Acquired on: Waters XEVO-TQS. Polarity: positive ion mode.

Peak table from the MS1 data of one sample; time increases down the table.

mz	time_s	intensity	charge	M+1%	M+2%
616.517	570	1.9e7	-	-	-
616.325	570	1.8e7	-	-	-
616.774	570	1.8e7	-	-	-
615.749	570	1.7e7	-	-	-
616.710	570	1.7e7	-	-	-
292.551	574	2.9e6	-	-	-
73.867	584	5.5e6	-	-	-
74.379	584	4.3e6	-	-	-
176.651	584	3.6e6	-	-	-
295.497	584	3.0e6	-	-	-
194.325	584	2.8e6	-	-	-
139.189	584	2.7e6	-	-	-
194.965	584	2.4e6	-	-	-
87.636	586	3.6e6	-	-	-
69.000	586	2.7e6	-	-	-
111.972	586	2.6e6	-	-	-
280.834	586	2.5e6	-	-	-
138.804	586	2.3e6	-	-	-
113.829	586	1.9e6	-	-	-
74.443	588	4.4e6	-	-	-
177.419	588	2.4e6	-	-	-
278.337	588	2.3e6	-	-	-
128.430	588	2.1e6	-	-	-
155.775	588	2.0e6	-	-	-
148.666	590	2.6e6	-	-	-
149.371	590	2.4e6	-	-	-
